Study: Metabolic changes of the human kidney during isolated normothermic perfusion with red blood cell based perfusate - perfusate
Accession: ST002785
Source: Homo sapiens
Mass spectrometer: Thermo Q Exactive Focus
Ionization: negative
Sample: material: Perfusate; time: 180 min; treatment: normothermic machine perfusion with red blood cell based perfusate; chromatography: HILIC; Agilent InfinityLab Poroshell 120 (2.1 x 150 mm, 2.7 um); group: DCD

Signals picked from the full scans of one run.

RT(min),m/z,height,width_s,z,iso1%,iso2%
0.31,289.087,2.6e5,1,-,-,-
0.31,197.061,2.6e5,1,-,-,-
0.31,361.744,2.5e5,1,-,-,-
0.31,166.015,2.1e5,1,-,-,-
0.31,108.423,2.1e5,1,-,-,-
0.31,358.743,2.1e5,1,-,-,-
0.31,337.906,1.8e5,1,-,-,-
0.31,227.071,1.7e5,1,-,-,-
0.31,100.933,1.6e5,1,-,-,-
0.31,243.066,1.4e5,1,-,-,-
0.31,562.594,1.4e5,1,-,-,-
0.31,178.051,1.4e5,1,-,-,-
0.31,149.061,1.3e5,1,-,-,-
0.31,147.045,1.3e5,1,-,-,-
0.31,141.924,1.2e5,1,-,-,-
0.31,186.925,1.1e5,1,-,-,-
0.31,561.595,1.0e5,1,-,-,-
0.31,149.024,9.7e4,1,-,-,-
0.31,200.859,9.6e4,2,-,-,-
0.31,113.926,9.5e4,2,-,-,-
0.31,106.926,8.6e4,2,-,-,-
0.31,199.076,8.4e4,1,-,-,-
0.31,166.914,7.6e4,2,-,-,-
0.31,183.005,7.5e4,1,-,-,-
0.31,343.886,7.5e4,1,-,-,-
0.31,662.518,7.4e4,1,-,-,-
0.31,112.040,6.1e4,3,-,-,-
0.31,346.993,6.0e4,2,-,-,-
0.31,345.883,5.7e4,1,-,-,-
0.31,239.060,5.6e4,2,-,-,-
0.31,150.056,5.5e4,2,-,-,-
0.31,126.056,5.3e4,2,-,-,-
0.31,661.517,4.8e4,2,-,-,-
0.31,319.776,2.7e5,2,-,-,-
0.31,616.554,2.7e5,1,-,-,-
0.31,334.745,2.6e5,3,-,-,-
0.31,359.744,2.6e5,1,-,-,-
0.31,264.821,2.6e5,1,-,-,-
0.31,497.632,2.5e5,1,1,39,-
0.31,356.745,2.4e5,1,-,-,-
0.31,503.940,2.3e5,3,-,-,-
0.31,415.696,2.3e5,2,-,-,-
0.31,338.761,2.2e5,4,-,-,-
0.31,617.555,2.1e5,1,1,48,-
0.31,219.175,2.1e5,7,-,-,-
0.31,259.864,2.1e5,1,-,-,-
0.31,661.612,1.9e5,1,1,64,45
0.31,200.851,1.9e5,2,-,-,-
0.31,215.846,1.9e5,2,-,-,-
0.31,438.686,1.8e5,3,-,-,-
0.31,460.668,1.8e5,1,-,-,-
0.31,800.400,1.7e5,1,1,78,-
0.31,338.838,1.7e5,2,-,-,-
0.31,397.109,1.7e5,1,-,-,-
0.31,459.670,1.7e5,1,-,-,-
0.31,697.481,1.6e5,1,1,55,-
0.31,261.861,1.6e5,1,-,-,-
0.31,312.790,1.6e5,1,-,-,-
0.31,381.113,1.6e5,1,-,-,-
0.31,799.400,1.5e5,1,-,-,-
0.31,138.890,1.4e5,6,-,-,-
0.31,461.670,1.4e5,1,-,-,-
0.31,315.854,1.4e5,2,-,-,-
0.31,456.671,1.4e5,1,1,35,69
0.31,238.816,1.4e5,3,-,-,-
0.31,111.020,1.3e5,128,-,-,-
0.31,360.785,1.3e5,2,1,33,-
0.31,300.979,1.3e5,1,-,-,-
0.31,88.004,1.2e5,1,-,-,-
0.31,412.715,1.2e5,1,-,-,-
0.31,336.742,1.2e5,2,-,-,-
0.31,175.124,1.1e5,6,-,-,-
0.31,233.826,1.1e5,2,-,-,-
0.31,261.839,1.1e5,1,-,-,-
0.31,198.932,1.1e5,3,-,-,-
0.31,339.761,9.7e4,5,-,-,-
0.31,560.595,9.6e4,1,-,-,-
0.31,559.595,8.9e4,1,-,-,-
0.31,597.557,7.7e4,1,-,-,-
0.31,209.130,7.7e4,5,-,-,-
0.31,100.926,7.7e4,2,-,-,-
0.31,138.910,7.6e4,8,-,-,-
0.31,197.856,7.4e4,2,-,-,-
0.31,142.925,6.8e4,2,-,-,-
0.31,263.819,6.6e4,2,-,-,-
0.31,660.519,6.2e4,1,-,-,-
0.31,127.897,6.1e4,3,-,-,-
0.31,225.854,5.8e4,2,-,-,-
0.31,383.706,5.7e4,2,-,-,-
0.31,315.771,5.7e4,2,-,-,-
0.31,145.051,5.3e4,37,-,-,-
0.31,264.968,5.3e4,3,-,-,-
0.31,297.781,5.1e4,2,-,-,-
0.31,436.692,5.0e4,3,-,-,-
0.31,254.852,4.5e4,5,-,-,-
0.31,413.702,4.5e4,2,-,-,-
0.32,125.900,1.4e5,1,-,-,-
0.32,538.612,8.1e4,2,-,-,-
0.32,96.986,7.6e4,2,-,-,-
0.32,215.138,6.3e4,17,-,-,-
0.32,149.945,4.6e4,4,-,-,-
0.32,145.077,1.5e5,72,-,-,-
0.32,147.947,8.5e4,5,-,-,-
0.32,183.097,8.1e4,67,-,-,-
0.32,76.970,6.6e4,74,-,-,-
0.32,195.114,3.9e4,7,-,-,-
0.32,178.903,3.7e4,17,-,-,-
0.32,337.842,3.5e4,4,-,-,-
0.32,505.939,3.2e4,3,-,-,-
0.33,161.108,1.3e5,70,-,-,-
0.33,405.015,1.0e5,7,-,-,-
0.33,258.864,8.8e4,7,-,-,-
0.33,392.762,6.7e4,4,1,32,-
0.33,287.082,6.0e4,2,-,-,-
0.33,155.046,4.4e4,5,-,-,-
0.33,336.766,3.4e4,4,-,-,-
0.33,221.104,2.3e5,72,1,16,-
0.33,81.046,1.6e5,62,-,-,-
0.33,172.088,1.4e5,71,-,-,-
0.33,189.140,1.3e5,71,-,-,-
0.33,238.913,9.0e4,11,-,-,-
0.33,439.686,7.1e4,3,1,42,-
0.33,235.120,6.7e4,70,-,-,-
0.33,180.078,6.3e4,70,-,-,-
0.33,244.961,2.9e4,47,-,-,-
0.33,156.057,2.9e4,22,-,-,-
0.34,210.088,1.6e5,70,-,-,-
0.34,116.896,1.2e5,4,-,-,-
0.34,158.956,1.2e5,68,-,-,-
0.34,187.051,5.6e4,70,-,-,-
0.34,134.080,3.9e4,68,-,-,-
0.34,281.983,3.5e4,5,-,-,-
0.34,210.125,3.3e4,17,-,-,-
0.35,224.104,3.8e4,6,-,-,-
0.35,396.754,5.5e4,4,-,-,-
0.35,420.753,3.4e4,6,-,-,-
0.36,161.935,1.6e5,11,-,-,-
0.36,200.911,3.9e4,11,-,-,-
0.36,136.991,3.1e4,66,-,-,-
0.36,159.076,7.6e4,70,-,-,-
0.36,162.931,6.5e4,12,-,-,-
0.36,112.002,3.5e4,16,-,-,-
0.37,293.837,3.8e4,7,-,-,-
0.38,334.797,9.6e4,18,-,-,-
0.38,339.796,8.6e4,17,-,-,-
0.38,297.828,3.7e4,7,-,-,-
0.38,162.934,3.0e4,9,-,-,-
0.38,287.081,5.8e4,2,-,-,-
0.38,317.890,3.5e4,14,-,-,-
0.39,292.837,1.9e5,10,-,-,-
0.39,338.795,1.2e5,17,-,-,-
0.39,337.796,1.2e5,18,-,-,-
0.40,340.796,1.7e5,17,-,-,-
0.40,336.795,6.8e4,17,-,-,-
0.40,221.875,5.0e4,19,-,-,-
0.40,158.127,3.3e4,67,-,-,-
0.41,316.890,1.4e5,19,-,-,-
0.41,342.798,6.7e4,17,-,-,-
0.41,287.081,5.2e4,3,-,-,-
0.41,151.043,4.3e4,47,-,-,-
0.41,315.894,3.9e4,14,-,-,-
0.41,394.868,6.8e4,18,1,34,-
0.41,173.072,5.5e4,69,-,-,-
0.42,152.035,1.6e5,26,-,-,-
0.42,125.900,4.9e4,13,-,-,-
0.42,213.074,3.2e4,4,-,-,-
0.43,87.045,2.3e5,46,-,-,-
0.45,174.887,4.9e4,17,-,-,-
0.45,223.872,3.7e4,15,-,-,-
0.45,264.945,3.6e4,19,-,-,-
0.45,341.796,3.0e4,16,-,-,-
0.46,196.853,5.5e4,49,-,-,-
0.49,194.856,5.7e4,50,-,-,-
0.52,85.029,4.3e4,68,-,-,-
0.55,143.916,5.0e4,49,-,-,-
0.55,237.871,1.1e5,42,-,-,-
0.57,240.871,1.5e5,44,-,-,-
0.57,234.872,9.3e4,43,-,-,-
0.57,242.873,6.4e4,39,-,-,-
0.57,236.870,6.2e4,37,-,-,-
0.57,239.871,6.1e4,39,-,-,-
0.58,95.980,7.7e4,72,-,-,-
0.62,238.870,1.1e5,42,-,-,-
0.62,83.033,1.0e5,72,-,-,-
0.63,172.958,2.5e5,85,-,-,-
0.63,154.947,3.5e4,67,-,-,-
0.64,287.082,6.3e4,56,-,-,-
0.73,192.911,1.4e5,65,-,-,-
0.75,235.954,3.0e4,42,-,-,-
0.78,96.977,5.2e4,69,-,-,-
0.82,157.976,3.2e4,46,-,-,-
0.85,125.900,3.2e4,3,-,-,-
0.86,214.047,3.8e4,47,-,-,-
0.87,213.075,3.0e4,5,-,-,-
0.92,98.967,4.3e4,63,-,-,-
0.96,134.973,8.8e4,62,-,-,-
0.99,100.986,5.7e4,62,-,-,-
0.99,101.981,5.3e4,63,-,-,-
0.99,156.912,3.1e4,45,-,-,-
1.02,96.986,7.9e4,42,-,-,-
